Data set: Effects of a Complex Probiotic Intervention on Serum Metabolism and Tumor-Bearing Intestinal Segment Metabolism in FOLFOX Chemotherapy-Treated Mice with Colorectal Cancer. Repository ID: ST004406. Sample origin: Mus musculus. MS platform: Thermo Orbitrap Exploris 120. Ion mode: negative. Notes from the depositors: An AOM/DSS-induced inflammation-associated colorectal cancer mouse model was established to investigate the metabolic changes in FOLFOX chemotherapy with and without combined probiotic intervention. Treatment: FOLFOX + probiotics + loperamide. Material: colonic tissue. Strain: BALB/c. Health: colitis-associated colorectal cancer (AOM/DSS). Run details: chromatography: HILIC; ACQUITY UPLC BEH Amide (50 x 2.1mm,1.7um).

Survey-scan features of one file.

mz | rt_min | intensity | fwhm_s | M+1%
458.802 | 4.03 | 3.0e5 | 4 | -
570.747 | 4.03 | 3.0e5 | 2 | -
576.755 | 4.03 | 3.0e5 | 4 | -
554.775 | 4.03 | 2.8e5 | 3 | -
434.811 | 4.03 | 2.6e5 | 4 | -
354.827 | 4.03 | 2.2e5 | 4 | -
368.805 | 4.03 | 2.2e5 | 3 | -
532.792 | 4.03 | 1.8e5 | 4 | -
452.796 | 4.03 | 1.7e5 | 4 | -
548.765 | 4.03 | 1.6e5 | 4 | -
171.910 | 4.03 | 1.6e5 | 6 | -
690.692 | 4.03 | 1.5e5 | 4 | -
288.986 | 4.04 | 5.7e5 | 3 | -
238.890 | 4.04 | 4.9e5 | 3 | -
178.963 | 4.04 | 2.9e5 | 4 | -
118.942 | 4.04 | 2.7e5 | 5 | -
218.944 | 4.04 | 2.6e5 | 3 | -
254.864 | 4.04 | 2.3e5 | 2 | -
608.703 | 4.04 | 1.8e5 | 4 | -
178.950 | 4.04 | 1.6e5 | 4 | -
251.958 | 4.05 | 1.1e6 | 3 | -
200.944 | 4.05 | 5.3e5 | 4 | -
226.996 | 4.05 | 4.7e5 | 6 | -
324.962 | 4.05 | 3.8e5 | 3 | -
444.021 | 4.05 | 2.9e5 | 3 | -
181.937 | 4.05 | 2.7e5 | 5 | -
196.894 | 4.05 | 2.7e5 | 5 | -
260.872 | 4.05 | 2.4e5 | 3 | -
208.952 | 4.05 | 2.3e5 | 3 | -
253.914 | 4.05 | 2.3e5 | 3 | -
210.910 | 4.05 | 2.3e5 | 4 | -
216.918 | 4.05 | 2.2e5 | 4 | -
251.979 | 4.05 | 2.0e5 | 3 | -
208.937 | 4.05 | 2.0e5 | 5 | -
282.947 | 4.05 | 1.9e5 | 5 | -
309.855 | 4.05 | 1.9e5 | 6 | -
230.934 | 4.05 | 1.8e5 | 3 | -
310.854 | 4.05 | 1.5e5 | 19 | -
288.887 | 4.05 | 1.4e5 | 3 | -
266.957 | 4.06 | 1.4e6 | 3 | -
